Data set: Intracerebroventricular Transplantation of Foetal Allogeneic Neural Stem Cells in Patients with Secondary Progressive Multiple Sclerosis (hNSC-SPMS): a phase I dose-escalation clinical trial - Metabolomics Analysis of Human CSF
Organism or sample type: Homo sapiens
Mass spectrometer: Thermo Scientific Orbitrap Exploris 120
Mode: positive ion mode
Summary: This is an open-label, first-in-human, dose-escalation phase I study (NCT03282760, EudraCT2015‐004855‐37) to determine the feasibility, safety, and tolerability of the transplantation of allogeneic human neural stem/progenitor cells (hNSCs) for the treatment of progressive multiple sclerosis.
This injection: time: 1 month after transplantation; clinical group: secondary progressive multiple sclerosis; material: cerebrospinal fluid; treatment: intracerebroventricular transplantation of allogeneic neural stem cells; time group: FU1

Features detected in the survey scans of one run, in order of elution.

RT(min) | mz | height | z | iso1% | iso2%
0.68 | 840.401 | 2.5e5 | - | - | -
0.68 | 368.910 | 2.2e5 | - | - | -
0.68 | 838.404 | 2.0e5 | - | - | -
0.68 | 170.970 | 1.8e5 | - | - | -
0.68 | 602.742 | 1.7e5 | - | - | -
0.68 | 660.701 | 1.4e5 | - | - | -
0.68 | 98.920 | 1.1e5 | - | - | -
0.68 | 668.719 | 9.6e5 | - | - | -
0.68 | 846.589 | 9.1e5 | - | - | -
0.68 | 844.591 | 8.8e5 | - | - | -
0.68 | 260.197 | 8.8e5 | - | - | -
0.68 | 498.837 | 8.4e5 | - | - | -
0.68 | 728.675 | 8.3e5 | - | - | -
0.68 | 306.958 | 8.3e5 | - | - | -
0.68 | 672.713 | 7.7e5 | - | - | -
0.68 | 778.449 | 7.7e5 | - | - | -
0.68 | 786.633 | 7.6e5 | - | - | -
0.68 | 151.048 | 7.5e5 | - | - | -
0.68 | 788.630 | 6.2e5 | - | - | -
0.68 | 842.595 | 5.9e5 | - | - | -
0.68 | 152.032 | 5.9e5 | - | - | -
0.68 | 156.077 | 5.8e5 | - | - | -
0.68 | 726.678 | 5.8e5 | - | - | -
0.68 | 730.672 | 5.3e5 | - | - | -
0.68 | 666.722 | 5.3e5 | - | - | -
0.68 | 164.029 | 5.2e5 | - | - | -
0.68 | 848.585 | 5.2e5 | - | - | -
0.68 | 482.831 | 5.1e5 | - | - | -
0.68 | 902.550 | 5.1e5 | - | - | -
0.68 | 784.636 | 4.7e5 | - | - | -
0.68 | 250.996 | 4.0e5 | - | - | -
0.68 | 185.032 | 3.9e5 | - | - | -
0.68 | 484.828 | 3.7e5 | - | - | -
0.68 | 510.817 | 3.5e5 | - | - | -
0.68 | 598.748 | 3.5e5 | - | - | -
0.68 | 906.544 | 3.4e5 | - | - | -
0.68 | 145.048 | 3.3e5 | - | - | -
0.68 | 674.710 | 3.3e5 | - | - | -
0.68 | 600.746 | 3.2e5 | - | - | -
0.68 | 790.627 | 3.1e5 | - | - | -
0.68 | 426.869 | 2.8e5 | - | - | -
0.68 | 221.025 | 2.7e5 | - | - | -
0.68 | 189.135 | 2.7e5 | - | - | -
0.68 | 850.583 | 2.5e5 | - | - | -
0.68 | 328.999 | 2.4e5 | - | - | -
0.68 | 656.707 | 2.4e5 | - | - | -
0.68 | 794.423 | 2.3e5 | - | - | -
0.68 | 732.669 | 2.3e5 | - | - | -
0.68 | 502.875 | 2.2e5 | - | - | -
0.68 | 512.814 | 2.1e5 | - | - | -
0.68 | 860.566 | 1.7e5 | - | - | -
0.68 | 221.988 | 1.4e5 | - | - | -
0.68 | 150.014 | 1.0e5 | - | - | -
0.68 | 310.952 | 9.1e4 | - | - | -
0.69 | 120.066 | 9.4e5 | - | - | -
0.69 | 554.798 | 9.2e5 | - | - | -
0.69 | 140.068 | 8.4e5 | - | - | -
0.69 | 264.119 | 6.4e5 | - | - | -
0.69 | 550.805 | 6.0e5 | - | - | -
0.69 | 90.055 | 5.7e5 | - | - | -
0.69 | 608.763 | 5.4e5 | - | - | -
0.69 | 614.754 | 5.4e5 | - | - | -
0.69 | 436.884 | 5.2e5 | - | - | -
0.69 | 556.795 | 4.1e5 | - | - | -
0.69 | 232.129 | 3.1e5 | - | - | -
0.69 | 616.752 | 2.3e5 | - | - | -
0.69 | 792.821 | 2.3e5 | - | - | -
0.69 | 263.027 | 2.3e5 | - | - | -
0.69 | 850.779 | 1.5e5 | - | - | -
0.69 | 848.782 | 1.4e5 | - | - | -
0.69 | 330.996 | 1.1e5 | - | - | -
0.69 | 144.066 | 9.8e5 | - | - | -
0.69 | 499.033 | 9.8e5 | - | - | -
0.69 | 501.030 | 5.6e5 | - | - | -
0.69 | 614.951 | 5.4e5 | - | - | -
0.69 | 616.948 | 5.4e5 | - | - | -
0.69 | 231.145 | 4.9e5 | - | - | -
0.69 | 127.039 | 4.5e5 | - | - | -
0.69 | 228.123 | 3.8e5 | - | - | -
0.69 | 263.008 | 3.4e5 | - | - | -
0.69 | 211.019 | 3.2e5 | - | - | -
0.69 | 618.944 | 2.5e5 | - | - | -
0.69 | 276.119 | 2.2e5 | - | - | -
0.69 | 734.862 | 2.0e5 | - | - | -
0.69 | 556.992 | 1.9e5 | - | - | -
0.69 | 103.039 | 1.9e5 | - | - | -
0.69 | 87.080 | 1.8e5 | - | - | -
0.69 | 117.055 | 1.8e5 | - | - | -
0.69 | 99.044 | 1.8e5 | - | - | -
0.69 | 85.028 | 1.7e5 | - | - | -
0.69 | 732.866 | 1.2e5 | - | - | -
0.69 | 794.818 | 1.1e5 | - | - | -
0.69 | 487.021 | 9.1e4 | - | - | -
0.70 | 332.095 | 7.1e5 | - | - | -
0.70 | 176.041 | 6.4e5 | - | - | -
0.70 | 249.156 | 5.7e5 | - | - | -
0.70 | 238.967 | 4.6e5 | - | - | -
0.70 | 310.113 | 4.5e5 | - | - | -
0.70 | 354.077 | 3.3e5 | - | - | -
0.70 | 245.136 | 3.3e5 | - | - | -
0.70 | 129.066 | 3.1e5 | - | - | -
0.70 | 365.105 | 2.9e5 | - | - | -
0.70 | 233.063 | 2.7e5 | - | - | -
0.70 | 335.095 | 2.7e5 | - | - | -
0.70 | 133.074 | 2.4e5 | - | - | -
0.70 | 170.033 | 2.3e5 | - | - | -
0.70 | 255.097 | 2.3e5 | - | - | -
0.70 | 87.044 | 2.3e5 | - | - | -
0.70 | 412.036 | 1.8e5 | - | - | -
0.70 | 170.096 | 1.5e5 | - | - | -
0.70 | 146.118 | 3.4e5 | - | - | -
0.70 | 116.071 | 2.5e5 | - | - | -
0.70 | 263.146 | 2.1e5 | - | - | -
0.70 | 268.090 | 1.3e5 | - | - | -
0.70 | 579.171 | 1.1e5 | - | - | -
0.70 | 406.132 | 9.0e4 | - | - | -
0.70 | 138.055 | 8.2e4 | - | - | -
0.71 | 198.087 | 7.8e5 | - | - | -
0.71 | 244.079 | 5.2e5 | - | - | -
0.71 | 187.058 | 4.9e5 | - | - | -
0.71 | 131.118 | 4.3e5 | - | - | -
0.71 | 235.079 | 1.6e5 | - | - | -
0.71 | 129.055 | 1.6e5 | - | - | -
0.71 | 269.074 | 1.5e5 | - | - | -
0.71 | 186.076 | 1.3e5 | - | - | -
0.71 | 157.013 | 1.2e5 | - | - | -
0.71 | 173.042 | 1.2e5 | - | - | -
0.71 | 144.102 | 9.6e5 | - | - | -
0.71 | 261.144 | 7.5e5 | - | - | -
0.71 | 252.972 | 7.2e5 | - | - | -
0.71 | 245.077 | 6.8e5 | - | - | -
0.71 | 247.129 | 6.7e5 | - | - | -
0.71 | 247.042 | 6.3e5 | - | - | -
0.71 | 232.154 | 6.3e5 | - | - | -
0.71 | 247.092 | 6.1e5 | - | - | -
0.71 | 211.069 | 6.0e5 | - | - | -
0.71 | 157.097 | 5.6e5 | - | - | -
0.71 | 274.092 | 5.5e5 | - | - | -
0.71 | 230.158 | 5.4e5 | - | - | -
0.71 | 165.055 | 5.4e5 | - | - | -
0.71 | 119.090 | 5.2e5 | - | - | -
0.71 | 72.081 | 5.0e5 | - | - | -
0.71 | 246.091 | 4.8e5 | - | - | -
0.71 | 158.118 | 4.8e5 | - | - | -
0.71 | 137.046 | 4.6e5 | - | - | -
0.71 | 283.140 | 4.6e5 | - | - | -
0.71 | 233.113 | 4.6e5 | - | - | -
0.71 | 217.155 | 4.4e5 | - | - | -
0.71 | 261.058 | 4.2e5 | - | - | -
0.71 | 189.073 | 4.1e5 | - | - | -
0.71 | 257.074 | 4.1e5 | - | - | -
0.71 | 171.113 | 3.9e5 | - | - | -
0.71 | 153.041 | 3.8e5 | - | - | -
0.71 | 176.128 | 3.7e5 | - | - | -
0.71 | 224.128 | 3.6e5 | - | - | -
0.71 | 153.066 | 3.3e5 | - | - | -
0.71 | 148.060 | 3.3e5 | - | - | -
0.71 | 217.129 | 3.3e5 | - | - | -
0.71 | 152.047 | 2.9e5 | - | - | -
0.71 | 200.176 | 2.9e5 | - | - | -
0.71 | 291.070 | 2.9e5 | - | - | -
0.71 | 246.108 | 2.5e5 | - | - | -
0.71 | 186.112 | 2.5e5 | - | - | -
0.71 | 193.097 | 2.2e5 | - | - | -
0.71 | 102.128 | 2.2e5 | - | - | -
0.71 | 274.954 | 1.9e5 | - | - | -
0.71 | 113.035 | 1.8e5 | - | - | -
0.71 | 206.012 | 1.7e5 | - | - | -
0.71 | 115.050 | 1.6e5 | - | - | -
0.71 | 292.103 | 1.4e5 | - | - | -
0.71 | 106.050 | 1.3e5 | - | - | -
0.71 | 174.112 | 1.3e5 | - | - | -
0.71 | 159.113 | 1.2e5 | - | - | -
0.71 | 172.133 | 1.1e5 | - | - | -
0.71 | 108.081 | 1.1e5 | - | - | -
0.71 | 142.086 | 1.0e5 | - | - | -
0.71 | 147.065 | 1.0e5 | - | - | -
0.71 | 159.028 | 8.9e5 | - | - | -
0.71 | 148.043 | 5.5e5 | - | - | -
0.71 | 242.982 | 4.3e5 | - | - | -
0.71 | 120.081 | 4.0e5 | - | - | -
0.71 | 96.045 | 3.7e5 | - | - | -
0.71 | 260.106 | 2.6e5 | - | - | -
0.71 | 173.078 | 2.5e5 | - | - | -
0.71 | 94.065 | 2.2e5 | - | - | -
0.71 | 146.081 | 1.4e5 | - | - | -
0.71 | 253.216 | 1.3e5 | - | - | -
0.71 | 273.048 | 1.2e5 | - | - | -
0.71 | 175.048 | 1.2e5 | - | - | -
0.71 | 79.021 | 9.2e4 | - | - | -
0.71 | 231.084 | 9.1e4 | - | - | -
0.71 | 176.066 | 8.8e4 | - | - | -
0.72 | 169.069 | 7.4e5 | - | - | -
0.72 | 250.038 | 6.2e5 | - | - | -
0.72 | 84.044 | 4.9e5 | - | - | -
0.72 | 135.003 | 4.8e5 | - | - | -
0.72 | 132.987 | 4.8e5 | - | - | -
0.72 | 217.105 | 3.5e5 | - | - | -
0.72 | 271.227 | 3.2e5 | 1 | 22 | -
0.72 | 102.055 | 2.5e5 | - | - | -
